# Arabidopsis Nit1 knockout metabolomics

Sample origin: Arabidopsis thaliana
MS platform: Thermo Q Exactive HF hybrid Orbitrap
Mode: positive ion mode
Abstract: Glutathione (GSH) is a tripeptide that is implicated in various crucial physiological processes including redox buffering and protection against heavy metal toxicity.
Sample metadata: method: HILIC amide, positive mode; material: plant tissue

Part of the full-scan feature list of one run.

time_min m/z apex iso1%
7.86 256.082 7.7e7 11
7.87 292.133 8.4e6 12
7.90 244.166 6.3e7 12
7.90 431.185 9.3e6 -
7.91 242.187 1.8e7 13
7.91 233.064 1.6e7 8
7.91 314.183 8.0e6 13
7.92 248.113 8.5e6 12
7.93 161.092 5.6e7 7
7.94 90.055 3.4e7 5
7.95 189.124 7.6e6 10
7.96 135.096 2.5e8 2
7.96 132.066 2.7e7 10
7.96 93.074 2.2e7 -
7.97 252.144 4.4e7 10
7.98 90.055 1.9e8 0
7.98 217.130 5.6e7 9
7.98 132.066 5.1e7 6
7.98 93.074 4.5e7 3
7.98 280.139 1.2e7 11
7.99 394.135 3.9e7 17
7.99 343.043 3.5e7 13
7.99 327.069 2.8e7 14
8.00 322.114 2.2e7 14
8.02 194.103 1.1e7 8
8.02 176.092 1.0e7 7
8.03 100.076 7.2e6 -
8.05 161.092 3.6e7 6
8.05 148.097 2.8e7 6
8.06 307.100 1.7e7 12
8.06 323.074 7.7e6 12
8.06 302.145 7.3e6 11
8.06 180.087 8.6e6 6
8.07 162.076 1.1e7 7
8.08 191.103 2.2e7 7
8.08 146.081 7.8e6 6
8.11 129.066 9.6e7 3
8.13 175.108 2.3e8 8
8.14 120.066 3.2e8 0
8.14 206.103 7.3e7 9
8.14 102.055 4.9e7 4
8.14 74.060 2.2e7 4
8.14 121.069 1.4e7 2
8.15 210.076 3.0e7 11
8.15 205.119 1.7e7 9
8.15 221.096 1.1e7 -
8.18 233.114 3.2e7 10
8.19 146.064 2.9e7 -
8.19 244.095 9.6e6 8
8.19 278.124 8.3e6 -
8.21 134.081 1.0e8 5
8.22 88.076 8.6e6 -
8.23 314.110 1.7e7 11
8.25 256.082 3.8e8 12
8.25 124.040 9.0e7 0
8.26 76.039 3.3e7 5
8.27 76.039 8.7e7 2
8.28 175.108 3.4e8 8
8.28 142.098 3.2e7 7
8.28 224.113 1.7e7 9
8.28 157.097 1.5e7 8
8.28 158.081 9.2e6 6
8.28 115.087 9.0e6 6
8.29 115.087 1.1e7 5
8.31 305.135 4.6e7 13
8.31 127.039 1.8e7 8
8.31 247.129 1.0e7 10
8.31 418.156 5.3e7 15
8.31 365.106 1.5e7 15
8.31 97.029 1.5e7 5
8.31 180.087 1.1e7 7
8.32 360.150 1.9e8 13
8.32 325.113 2.2e7 13
8.32 145.050 1.8e7 6
8.32 85.029 1.6e7 4
8.32 343.124 8.4e6 14
8.32 163.060 7.9e6 6
8.33 97.029 1.1e7 7
8.34 147.077 1.2e7 -
8.34 568.188 1.0e7 26
8.35 162.076 3.8e7 7
8.35 226.071 1.6e7 10
8.35 298.132 8.3e6 10
8.36 194.085 6.5e7 8
8.37 408.114 1.2e7 18
8.38 147.077 1.3e7 -
8.38 256.129 6.4e7 12
8.39 100.076 7.3e6 -
8.41 191.103 2.5e8 8
8.41 174.076 1.2e7 7
8.41 249.108 1.1e7 12
8.42 166.053 1.0e7 5
8.42 266.124 8.3e6 9
8.43 205.119 1.5e7 9
8.44 145.145 3.7e8 6
8.45 147.076 3.1e8 -
8.46 131.053 3.6e7 -
8.47 515.214 4.9e7 18
8.47 156.150 7.4e6 8
8.48 104.107 1.7e7 7
8.48 247.058 1.2e7 6
8.48 258.110 2.3e9 9
8.48 147.077 1.6e9 6
8.48 130.050 6.7e8 5
8.48 84.045 7.3e7 5
8.48 64.526 2.3e7 -
8.48 101.071 1.8e7 -
8.48 64.527 1.6e7 -
8.48 148.074 1.1e7 -
8.49 152.108 2.0e7 -
8.55 177.062 7.9e7 5
8.55 61.040 9.5e6 -
8.55 101.071 9.2e6 -
8.56 106.050 2.9e8 0
8.56 279.119 2.2e7 11
8.56 60.045 2.0e7 4
8.56 88.039 1.8e7 3
8.56 107.053 1.0e7 -
8.57 146.064 2.0e7 -
8.57 219.098 1.3e7 7
8.60 305.135 7.3e6 13
8.62 133.061 8.5e8 5
8.62 116.034 3.9e7 4
8.62 265.115 7.7e6 -
8.63 88.039 8.8e6 -
8.63 155.043 7.3e6 3
8.67 130.050 3.6e8 0
8.67 151.079 5.0e7 5
8.67 131.053 1.9e7 2
8.67 148.060 1.9e9 6
8.67 84.045 1.1e8 5
8.67 102.055 6.9e7 4
8.67 149.058 7.8e6 -
8.69 286.092 1.1e8 12
8.69 162.076 1.5e7 -
8.69 124.039 1.5e7 8
8.69 220.082 9.4e6 -
8.69 228.171 7.2e6 13
8.70 176.103 4.9e8 7
8.70 159.077 1.8e8 -
8.70 113.071 1.3e7 7
8.72 202.192 4.3e7 11
8.72 102.055 1.1e7 -
8.73 351.199 1.6e7 13
8.73 84.045 1.3e7 -
8.73 229.130 1.4e7 -
8.73 160.080 1.2e7 8
8.73 198.085 7.4e6 -
8.75 188.176 1.7e8 10
8.75 216.063 2.2e7 6
8.75 164.092 9.1e6 8
8.75 100.076 8.8e6 6
8.78 147.077 3.1e7 -
8.78 170.093 2.2e7 8
8.78 282.119 1.2e7 11
8.78 217.155 8.1e6 11
8.78 309.130 7.6e6 11
8.78 252.108 7.4e6 10
8.79 203.151 5.8e7 8
8.80 485.120 3.4e7 19
8.82 188.176 1.8e8 10
8.82 132.126 5.0e7 5
8.82 60.056 8.8e6 -
8.83 131.129 3.4e9 5
8.83 114.103 2.3e8 5
8.83 72.081 2.1e7 5
8.84 66.068 7.3e6 -
8.86 324.247 1.9e7 13
8.86 131.125 1.6e7 -
8.91 203.151 6.4e7 8
8.93 471.104 8.1e6 18
8.93 337.124 7.6e6 11
8.94 308.091 1.8e8 10
8.94 219.098 1.3e7 9
8.96 188.176 8.9e7 10
8.96 147.077 8.7e6 6
8.97 146.064 1.7e7 -
9.01 244.093 1.2e8 10
9.01 114.103 9.9e6 -
9.05 233.161 7.8e6 11
9.06 367.140 1.3e8 11
9.07 88.039 1.6e7 -
9.07 184.074 1.3e9 5
9.07 137.064 4.0e7 5
9.08 131.129 7.6e8 6
9.08 134.045 2.6e8 0
9.08 88.039 2.3e7 4
9.08 116.034 1.7e7 2
9.08 135.048 1.3e7 18
9.09 314.196 6.7e7 10
9.09 114.103 5.3e7 5
9.09 179.129 3.7e7 17
9.09 137.064 2.5e7 -
9.09 132.126 1.1e7 -
9.09 260.197 1.0e7 13
9.10 357.250 2.8e7 16
9.10 185.129 8.6e6 17
9.11 309.130 3.5e8 11
9.11 291.119 1.4e7 -
9.11 238.038 9.1e6 8
9.13 175.144 7.3e7 8
9.14 98.984 8.0e6 -
9.17 189.160 6.1e8 10
9.17 130.086 7.6e6 6
9.17 131.129 1.7e7 -
9.19 295.114 5.5e7 11
9.19 174.076 5.3e7 7
9.19 277.103 7.4e6 -
9.19 246.182 5.1e7 12
9.19 123.594 7.3e6 -
9.21 250.092 1.6e7 9
9.22 268.103 5.2e7 10
9.22 292.103 1.7e7 10
9.22 261.145 1.2e7 9
9.24 72.081 1.0e7 5
9.24 89.107 8.7e6 4
9.25 310.114 1.3e8 12
9.25 161.129 1.2e7 8
9.30 205.082 1.1e7 8
9.31 110.071 1.2e7 6
9.32 164.074 4.2e8 7
9.32 156.077 1.4e8 6
9.32 102.055 1.4e8 5
9.37 360.150 2.7e7 13
9.39 234.181 1.7e7 11
9.40 338.186 1.5e7 -
9.41 175.119 1.7e9 7
9.41 176.116 2.1e7 4
9.42 349.231 7.8e7 13
9.44 131.129 1.6e7 -
9.44 358.185 1.1e7 15
9.44 109.029 9.8e6 9
9.47 522.203 7.8e6 21
9.50 147.113 9.7e7 7
9.50 130.086 2.6e7 6
9.55 133.097 1.5e8 0
9.55 116.071 1.1e8 0
9.55 115.087 2.8e7 5
9.55 146.165 8.5e6 8
9.55 134.101 8.1e6 1
9.55 102.055 7.2e6 -
9.57 164.074 1.1e7 -
9.60 100.076 7.2e6 -
9.62 293.182 7.9e7 11
9.63 326.127 1.1e7 13
9.63 318.130 1.0e7 13
9.63 146.064 1.4e7 -
9.64 304.187 7.5e6 13
9.67 399.145 4.2e7 17
9.68 664.117 1.1e7 25
9.71 127.039 1.3e7 7
9.72 263.088 9.6e7 10
9.72 261.037 1.4e7 6
9.72 243.027 1.3e7 6
9.72 521.067 8.1e6 15
9.72 130.050 8.0e6 -
9.72 225.016 1.8e7 7
9.72 98.984 9.5e6 -
9.73 278.064 1.4e7 8
9.76 335.074 8.3e7 11
9.80 271.069 2.8e7 7
9.80 337.172 2.1e7 12
9.81 304.151 1.1e7 10
9.83 204.087 7.2e7 9
9.83 138.055 1.3e7 -
9.84 186.076 2.6e7 9
9.86 291.130 1.8e7 10
9.91 485.162 1.4e7 19
9.92 389.096 9.0e6 11
9.94 146.064 1.4e7 -
9.98 130.050 8.4e6 -
9.99 405.010 1.6e7 11
9.99 584.089 8.5e6 18
10.00 304.151 3.5e8 13
10.01 326.120 8.7e6 23
10.02 151.035 1.2e8 2
10.02 110.009 5.1e7 3
10.02 265.016 1.7e7 27
10.02 160.181 1.4e7 8
10.02 152.036 1.2e7 1
10.02 169.046 8.2e6 -
10.02 111.010 7.3e6 5
10.02 128.019 3.4e7 3
10.02 242.000 7.9e6 27
10.08 100.076 7.6e6 -
10.10 146.165 2.5e8 7
10.11 307.084 2.0e7 22
10.11 613.160 1.6e7 24
10.11 129.139 1.6e7 8
10.11 304.151 1.2e7 11
10.11 184.074 7.6e6 6
10.11 175.119 7.5e6 6
10.13 146.064 1.3e7 -
10.17 146.165 1.4e8 -
10.20 146.064 1.2e7 -
10.25 100.076 7.7e6 -
10.33 84.960 9.0e6 -
10.34 125.986 2.0e7 3
10.34 167.013 1.2e7 5
10.34 146.165 2.4e8 -
10.36 167.013 8.5e6 7
10.38 146.064 1.2e7 -
10.45 125.986 1.1e7 -
10.55 146.064 1.3e7 -
10.68 146.165 8.5e7 -
10.68 146.064 1.3e7 -
10.72 146.165 8.2e7 -
10.72 146.064 1.5e7 -
10.78 146.165 6.6e7 -
10.78 146.064 1.2e7 -
10.84 146.165 5.9e7 -
10.92 146.064 1.4e7 -
11.04 146.165 4.1e7 -
11.13 146.165 3.1e7 -
11.20 146.064 1.4e7 -
11.50 146.064 1.5e7 -
11.66 146.064 1.5e7 -
11.67 146.165 1.3e7 -
11.99 146.165 1.0e7 -
12.30 100.076 7.9e6 -
12.39 146.064 1.1e7 -
12.44 146.064 1.1e7 -
12.49 146.165 7.4e6 -
12.60 146.064 9.8e6 -
12.71 146.064 1.1e7 -
12.89 100.076 8.1e6 -
12.91 146.064 8.4e6 -
13.33 146.064 7.3e6 -
13.44 146.064 7.4e6 -
13.53 146.064 7.4e6 -
13.63 100.076 8.3e6 -
13.65 146.064 7.2e6 -
13.91 100.076 8.3e6 5
14.12 100.076 8.9e6 -
14.39 100.076 9.5e6 -
14.48 100.076 9.6e6 6
14.60 100.076 8.9e6 -
14.64 100.076 9.2e6 -
14.85 100.076 9.1e6 -
14.90 100.076 9.4e6 -
